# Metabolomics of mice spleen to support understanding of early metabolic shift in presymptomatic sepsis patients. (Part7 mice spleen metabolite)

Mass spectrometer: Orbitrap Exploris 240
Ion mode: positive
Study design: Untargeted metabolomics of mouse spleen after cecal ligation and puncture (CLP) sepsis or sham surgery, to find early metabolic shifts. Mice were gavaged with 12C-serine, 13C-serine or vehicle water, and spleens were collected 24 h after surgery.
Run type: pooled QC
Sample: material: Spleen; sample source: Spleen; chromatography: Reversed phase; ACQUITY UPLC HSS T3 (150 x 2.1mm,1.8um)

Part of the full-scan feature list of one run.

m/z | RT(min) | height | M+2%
132.958 | 0.06 | 7.0e5 | -
132.958 | 0.12 | 1.4e6 | -
150.969 | 0.12 | 7.0e5 | -
118.086 | 0.13 | 1.0e6 | -
150.969 | 0.20 | 9.7e5 | -
132.958 | 0.21 | 2.1e6 | -
79.956 | 0.21 | 5.1e5 | -
191.972 | 0.21 | 3.4e5 | -
104.963 | 0.21 | 3.2e5 | -
264.873 | 0.21 | 2.9e5 | 9
173.029 | 0.24 | 2.7e5 | -
159.013 | 0.27 | 7.7e5 | 8
431.819 | 0.30 | 4.4e5 | 18
89.964 | 0.53 | 5.9e5 | -
135.969 | 0.69 | 3.7e5 | -
462.825 | 0.69 | 2.9e5 | -
89.964 | 0.86 | 6.5e5 | -
73.969 | 0.87 | 2.8e5 | -
117.959 | 0.90 | 1.6e6 | -
204.220 | 0.91 | 1.8e6 | -
307.143 | 0.91 | 1.6e6 | 13
265.145 | 0.91 | 1.5e6 | 45
449.078 | 0.91 | 1.3e6 | 24
112.112 | 0.91 | 1.3e6 | -
130.142 | 0.91 | 9.6e5 | -
259.143 | 0.91 | 4.9e5 | -
293.119 | 0.92 | 1.4e6 | 38
256.134 | 0.92 | 7.2e5 | -
302.140 | 0.92 | 6.7e5 | -
217.239 | 0.92 | 4.3e5 | -
85.089 | 0.92 | 3.9e5 | -
246.090 | 0.95 | 5.5e5 | -
208.087 | 0.96 | 8.6e5 | 46
160.181 | 0.96 | 6.3e5 | -
147.163 | 0.96 | 5.6e5 | -
218.186 | 0.96 | 3.2e5 | -
75.092 | 0.98 | 7.3e5 | -
119.019 | 1.00 | 1.1e6 | -
218.984 | 1.01 | 9.9e5 | 27
132.998 | 1.01 | 8.9e5 | 18
216.951 | 1.01 | 8.7e5 | 12
130.965 | 1.01 | 8.0e5 | -
234.961 | 1.01 | 5.8e5 | -
114.988 | 1.01 | 5.2e5 | 71
232.999 | 1.01 | 4.8e5 | 29
148.976 | 1.01 | 3.5e5 | -
121.016 | 1.01 | 3.4e5 | -
147.014 | 1.01 | 3.3e5 | -
275.208 | 1.01 | 3.2e5 | -
89.107 | 1.02 | 2.4e6 | -
101.008 | 1.02 | 1.6e6 | 14
86.993 | 1.02 | 1.4e6 | 15
68.982 | 1.02 | 3.8e5 | 13
102.970 | 1.02 | 3.6e5 | -
232.923 | 1.02 | 3.5e5 | 15
248.900 | 1.02 | 3.0e5 | -
120.020 | 1.02 | 2.9e5 | -
249.949 | 1.02 | 2.7e5 | 23
284.172 | 1.05 | 5.8e5 | -
627.201 | 1.05 | 4.5e5 | -
116.070 | 1.05 | 3.3e5 | -
133.097 | 1.07 | 3.2e5 | -
247.038 | 1.07 | 2.7e5 | -
298.187 | 1.08 | 1.8e6 | -
191.077 | 1.08 | 1.8e6 | -
112.087 | 1.08 | 1.3e6 | -
84.081 | 1.08 | 7.0e5 | -
258.899 | 1.09 | 2.1e6 | -
185.069 | 1.09 | 2.0e6 | -
180.904 | 1.09 | 1.9e6 | -
174.896 | 1.09 | 1.8e6 | -
124.923 | 1.09 | 1.4e6 | -
276.871 | 1.09 | 7.8e5 | -
120.966 | 1.09 | 5.8e5 | -
272.101 | 1.09 | 4.5e5 | -
164.930 | 1.09 | 4.1e5 | -
142.948 | 1.09 | 3.6e5 | -
320.975 | 1.09 | 3.1e5 | -
298.993 | 1.10 | 1.0e6 | -
179.982 | 1.10 | 9.1e5 | -
283.019 | 1.10 | 5.0e5 | -
341.170 | 1.10 | 4.5e5 | -
336.949 | 1.10 | 3.8e5 | -
242.090 | 1.10 | 3.4e5 | -
299.112 | 1.10 | 3.1e5 | -
219.027 | 1.11 | 2.8e6 | -
146.165 | 1.11 | 2.4e6 | -
261.156 | 1.11 | 2.1e6 | -
204.134 | 1.11 | 1.6e6 | -
234.145 | 1.11 | 1.6e6 | -
243.026 | 1.11 | 8.2e5 | -
164.008 | 1.11 | 6.7e5 | -
261.037 | 1.11 | 4.1e5 | -
109.028 | 1.11 | 4.1e5 | -
129.102 | 1.11 | 4.0e5 | -
161.128 | 1.12 | 1.5e6 | -
198.097 | 1.12 | 1.4e6 | -
270.120 | 1.12 | 5.9e5 | -
241.031 | 1.12 | 3.8e5 | -
309.166 | 1.12 | 2.7e5 | -
88.039 | 1.13 | 2.5e6 | -
116.034 | 1.13 | 1.4e6 | -
148.004 | 1.13 | 1.3e6 | -
163.978 | 1.13 | 1.2e6 | -
170.092 | 1.13 | 1.0e6 | -
87.055 | 1.13 | 9.3e5 | -
501.066 | 1.13 | 7.7e5 | -
74.024 | 1.13 | 7.7e5 | -
95.060 | 1.13 | 3.2e5 | -
262.140 | 1.14 | 2.9e6 | -
222.029 | 1.14 | 2.4e6 | -
113.000 | 1.14 | 1.9e6 | -
108.011 | 1.14 | 1.2e6 | -
206.055 | 1.14 | 1.0e6 | -
125.000 | 1.14 | 8.4e5 | -
193.082 | 1.14 | 7.6e5 | -
376.051 | 1.14 | 6.3e5 | -
196.968 | 1.14 | 5.8e5 | -
539.021 | 1.14 | 4.9e5 | -
127.021 | 1.14 | 3.3e5 | -
216.063 | 1.15 | 2.3e6 | -
86.096 | 1.15 | 1.8e6 | -
358.210 | 1.15 | 5.1e5 | -
445.206 | 1.15 | 4.5e5 | -
262.176 | 1.15 | 4.4e5 | -
401.216 | 1.15 | 4.0e5 | -
283.998 | 1.15 | 3.0e5 | -
399.129 | 1.15 | 3.0e5 | -
248.160 | 1.16 | 2.7e6 | -
220.093 | 1.16 | 1.8e6 | -
198.053 | 1.16 | 4.9e5 | -
272.089 | 1.16 | 3.9e5 | -
110.027 | 1.16 | 3.2e5 | -
163.071 | 1.18 | 1.1e6 | -
270.120 | 1.18 | 5.0e5 | -
170.058 | 1.18 | 4.8e5 | -
203.066 | 1.18 | 4.5e5 | -
189.980 | 1.18 | 4.1e5 | -
257.124 | 1.19 | 2.7e6 | -
250.122 | 1.19 | 2.0e6 | -
262.151 | 1.19 | 1.8e6 | -
289.162 | 1.19 | 6.2e5 | -
101.071 | 1.19 | 5.7e5 | -
248.088 | 1.19 | 4.7e5 | -
209.103 | 1.19 | 4.0e5 | -
258.144 | 1.19 | 3.8e5 | -
326.108 | 1.19 | 3.2e5 | -
74.060 | 1.20 | 2.9e6 | -
203.223 | 1.20 | 1.7e6 | -
358.185 | 1.20 | 1.5e6 | -
146.165 | 1.20 | 1.3e6 | -
159.076 | 1.20 | 5.1e5 | -
116.071 | 1.21 | 2.1e6 | -
120.102 | 1.21 | 1.9e6 | -
158.092 | 1.21 | 1.7e6 | -
176.116 | 1.21 | 1.4e6 | -
221.077 | 1.21 | 1.3e6 | -
247.058 | 1.21 | 9.8e5 | -
204.098 | 1.21 | 8.6e5 | -
192.123 | 1.22 | 2.8e6 | -
157.170 | 1.22 | 2.2e6 | -
102.055 | 1.22 | 2.2e6 | -
280.092 | 1.22 | 1.8e6 | -
84.044 | 1.22 | 1.8e6 | -
191.066 | 1.22 | 1.2e6 | -
284.135 | 1.22 | 7.0e5 | -
125.001 | 1.22 | 6.0e5 | -
533.258 | 1.22 | 5.0e5 | -
76.076 | 1.22 | 4.9e5 | -
153.092 | 1.22 | 4.6e5 | -
173.056 | 1.22 | 3.2e5 | -
358.035 | 1.22 | 3.0e5 | -
271.104 | 1.22 | 2.8e5 | -
198.097 | 1.23 | 1.1e6 | -
283.110 | 1.23 | 1.1e6 | -
332.193 | 1.23 | 8.3e5 | -
198.124 | 1.23 | 7.8e5 | -
124.087 | 1.23 | 7.8e5 | -
247.985 | 1.23 | 7.3e5 | -
180.087 | 1.23 | 6.7e5 | -
166.114 | 1.23 | 4.3e5 | -
207.098 | 1.24 | 2.1e6 | -
104.071 | 1.24 | 8.9e5 | -
270.120 | 1.24 | 5.8e5 | -
234.108 | 1.25 | 1.6e6 | -
290.146 | 1.25 | 6.6e5 | -
160.097 | 1.25 | 6.0e5 | -
161.128 | 1.26 | 2.3e6 | -
144.102 | 1.26 | 1.5e6 | -
249.072 | 1.26 | 1.0e6 | -
122.027 | 1.26 | 7.3e5 | -
84.081 | 1.26 | 2.7e5 | -
289.162 | 1.27 | 1.6e6 | -
105.104 | 1.27 | 9.7e5 | -
207.207 | 1.27 | 6.0e5 | -
285.119 | 1.27 | 5.6e5 | -
243.183 | 1.27 | 2.8e5 | -
235.165 | 1.29 | 1.1e6 | -
205.082 | 1.29 | 9.0e5 | -
203.053 | 1.29 | 7.5e5 | -
244.093 | 1.29 | 4.6e5 | -
219.027 | 1.29 | 4.5e5 | -
85.028 | 1.29 | 3.6e5 | -
217.082 | 1.30 | 6.2e5 | -
176.103 | 1.30 | 4.2e5 | -
145.050 | 1.30 | 3.2e5 | -
363.235 | 1.31 | 9.8e5 | -
244.165 | 1.31 | 5.7e5 | -
166.053 | 1.31 | 4.5e5 | -
241.129 | 1.31 | 3.5e5 | -
189.087 | 1.31 | 3.4e5 | -
233.063 | 1.31 | 2.9e5 | -
173.042 | 1.32 | 5.6e5 | -
247.153 | 1.32 | 4.2e5 | -
318.202 | 1.32 | 3.9e5 | -
146.081 | 1.32 | 2.8e5 | -
105.111 | 1.33 | 1.8e6 | -
204.098 | 1.33 | 1.1e6 | -
186.087 | 1.33 | 9.1e5 | -
262.103 | 1.33 | 8.8e5 | -
187.071 | 1.33 | 7.9e5 | -
168.087 | 1.33 | 2.7e5 | -
204.087 | 1.34 | 2.5e6 | -
184.073 | 1.34 | 2.0e6 | -
198.089 | 1.34 | 1.9e6 | -
201.087 | 1.34 | 1.4e6 | -
222.097 | 1.34 | 1.1e6 | -
235.092 | 1.34 | 1.0e6 | -
244.079 | 1.34 | 9.8e5 | -
186.076 | 1.34 | 9.6e5 | -
159.076 | 1.34 | 9.5e5 | -
260.053 | 1.34 | 9.0e5 | -
240.095 | 1.34 | 7.7e5 | -
256.069 | 1.34 | 5.2e5 | -
138.055 | 1.34 | 3.7e5 | -
168.066 | 1.34 | 3.4e5 | -
199.069 | 1.34 | 3.2e5 | -
104.071 | 1.35 | 2.5e6 | -
69.045 | 1.35 | 3.4e5 | -
319.197 | 1.35 | 3.3e5 | -
110.071 | 1.36 | 1.1e6 | -
370.074 | 1.36 | 7.4e5 | -
73.969 | 1.36 | 3.7e5 | -
290.146 | 1.38 | 1.3e6 | -
111.148 | 1.39 | 4.7e5 | -
120.065 | 1.39 | 4.3e5 | -
275.135 | 1.40 | 2.9e6 | -
202.078 | 1.40 | 2.0e6 | -
102.091 | 1.40 | 1.6e6 | -
332.274 | 1.40 | 1.6e6 | -
191.102 | 1.40 | 1.1e6 | -
85.028 | 1.40 | 1.0e6 | -
163.110 | 1.40 | 9.0e5 | -
69.137 | 1.40 | 8.2e5 | -
172.166 | 1.40 | 8.2e5 | -
203.086 | 1.40 | 6.7e5 | -
257.124 | 1.40 | 5.7e5 | -
173.092 | 1.40 | 4.5e5 | -
88.076 | 1.40 | 4.0e5 | -
188.176 | 1.41 | 2.4e6 | -
263.087 | 1.41 | 1.4e6 | -
69.045 | 1.41 | 1.2e6 | -
245.077 | 1.41 | 1.2e6 | -
147.076 | 1.42 | 5.6e5 | -
289.187 | 1.43 | 2.2e6 | -
177.087 | 1.43 | 1.3e6 | -
247.042 | 1.43 | 5.5e5 | -
237.054 | 1.43 | 4.3e5 | -
263.016 | 1.43 | 3.3e5 | -
76.076 | 1.44 | 5.8e5 | -
230.113 | 1.44 | 4.7e5 | -
347.193 | 1.44 | 3.3e5 | -
390.210 | 1.44 | 3.1e5 | -
205.082 | 1.45 | 1.9e6 | -
278.128 | 1.45 | 1.6e6 | 3
221.113 | 1.45 | 1.1e6 | -
391.182 | 1.45 | 9.5e5 | -
382.182 | 1.45 | 7.8e5 | -
337.161 | 1.47 | 1.5e6 | -
222.097 | 1.47 | 8.4e5 | -
445.138 | 1.47 | 7.1e5 | -
162.076 | 1.47 | 5.5e5 | -
183.074 | 1.47 | 4.7e5 | -
276.155 | 1.47 | 4.3e5 | -
400.116 | 1.48 | 7.1e5 | -
215.995 | 1.48 | 6.8e5 | -
276.119 | 1.48 | 4.5e5 | -
262.103 | 1.48 | 4.1e5 | -
444.130 | 1.48 | 4.0e5 | -
285.053 | 1.48 | 3.8e5 | -
399.108 | 1.48 | 3.2e5 | -
231.134 | 1.48 | 2.8e5 | -
144.065 | 1.48 | 2.7e5 | -
137.071 | 1.49 | 1.0e6 | -
244.079 | 1.49 | 5.5e5 | -
187.071 | 1.49 | 4.5e5 | -
120.066 | 1.50 | 2.4e6 | -
204.087 | 1.50 | 1.1e6 | -
186.076 | 1.50 | 6.5e5 | -
138.055 | 1.51 | 7.2e5 | -
247.042 | 1.52 | 3.8e5 | -
176.128 | 1.52 | 3.2e5 | -
224.113 | 1.54 | 1.3e6 | -
206.102 | 1.54 | 3.5e5 | -
263.146 | 1.55 | 2.1e6 | -
102.055 | 1.55 | 1.8e6 | -
117.959 | 1.55 | 1.4e6 | -
187.071 | 1.55 | 1.4e6 | -
205.082 | 1.55 | 1.0e6 | -
133.074 | 1.55 | 8.5e5 | -
375.224 | 1.55 | 6.8e5 | -
162.956 | 1.55 | 6.3e5 | -
194.048 | 1.55 | 5.7e5 | -
87.055 | 1.55 | 5.2e5 | -
252.163 | 1.55 | 5.0e5 | -
130.086 | 1.55 | 4.9e5 | -
235.092 | 1.55 | 4.8e5 | -
278.128 | 1.55 | 4.6e5 | -
129.102 | 1.55 | 4.6e5 | -
201.632 | 1.55 | 4.6e5 | -
134.027 | 1.55 | 4.5e5 | -
248.124 | 1.55 | 4.3e5 | -
130.050 | 1.55 | 4.2e5 | -
221.113 | 1.55 | 4.2e5 | -
248.160 | 1.55 | 3.7e5 | -
374.276 | 1.55 | 3.5e5 | -
172.108 | 1.55 | 3.5e5 | -
190.132 | 1.55 | 3.1e5 | -
303.177 | 1.55 | 2.8e5 | -
161.092 | 1.56 | 2.8e6 | -
200.103 | 1.56 | 1.7e6 | -
276.192 | 1.56 | 1.6e6 | -
227.114 | 1.56 | 1.6e6 | -
144.102 | 1.56 | 9.3e5 | -
272.172 | 1.56 | 8.7e5 | -
377.203 | 1.56 | 5.2e5 | -
173.092 | 1.56 | 5.2e5 | -
250.085 | 1.56 | 5.1e5 | -
262.103 | 1.56 | 4.5e5 | -
74.060 | 1.56 | 4.4e5 | -
259.093 | 1.56 | 3.9e5 | -
374.113 | 1.56 | 3.4e5 | -
84.044 | 1.56 | 3.2e5 | -
245.077 | 1.56 | 2.9e5 | -
116.071 | 1.57 | 1.6e6 | -
244.129 | 1.57 | 1.2e6 | -
156.077 | 1.58 | 7.4e5 | -
237.135 | 1.58 | 7.3e5 | -
215.016 | 1.58 | 6.9e5 | -
260.197 | 1.58 | 6.7e5 | -
193.064 | 1.58 | 5.2e5 | -
126.022 | 1.59 | 3.2e5 | -
186.106 | 1.61 | 1.3e6 | -
232.092 | 1.61 | 5.9e5 | -
283.169 | 1.61 | 4.3e5 | -
277.103 | 1.62 | 2.5e6 | 1
259.092 | 1.62 | 1.9e6 | -
223.075 | 1.62 | 2.9e5 | -
84.044 | 1.65 | 8.8e5 | -
217.118 | 1.66 | 1.6e6 | -
288.228 | 1.67 | 1.6e6 | -
217.068 | 1.67 | 5.7e5 | -
163.060 | 1.67 | 3.8e5 | -
535.236 | 1.67 | 3.3e5 | -
275.171 | 1.70 | 5.8e5 | -
188.116 | 1.70 | 2.7e5 | -
260.172 | 1.71 | 9.1e5 | -
69.045 | 1.71 | 3.9e5 | -
194.048 | 1.71 | 3.1e5 | -
74.096 | 1.72 | 1.7e6 | -
248.160 | 1.73 | 2.5e6 | -
89.964 | 1.73 | 6.3e5 | -
204.147 | 1.76 | 7.2e5 | -
302.067 | 1.76 | 7.1e5 | -
201.645 | 1.77 | 3.1e5 | -
147.076 | 1.79 | 2.3e6 | -
90.055 | 1.79 | 1.3e6 | -
173.092 | 1.79 | 6.9e5 | -
133.061 | 1.79 | 3.6e5 | -
215.103 | 1.79 | 2.8e5 | 7
250.809 | 1.80 | 4.6e5 | -
414.143 | 1.80 | 3.2e5 | -
399.144 | 1.81 | 7.5e5 | -
402.669 | 1.81 | 4.8e5 | -
235.119 | 1.82 | 4.5e5 | -
290.182 | 1.83 | 1.2e6 | -
347.199 | 1.83 | 1.1e6 | -
218.011 | 1.83 | 8.6e5 | -
289.084 | 1.83 | 6.9e5 | -
406.163 | 1.83 | 6.8e5 | -
405.155 | 1.83 | 6.0e5 | -
204.098 | 1.85 | 1.2e6 | -
187.071 | 1.85 | 9.1e5 | -
431.236 | 1.85 | 5.4e5 | -
348.085 | 1.85 | 3.2e5 | -
170.045 | 1.85 | 3.0e5 | -
317.193 | 1.86 | 1.1e6 | -
231.145 | 1.86 | 9.8e5 | -
159.076 | 1.86 | 8.3e5 | -
199.069 | 1.86 | 7.7e5 | -
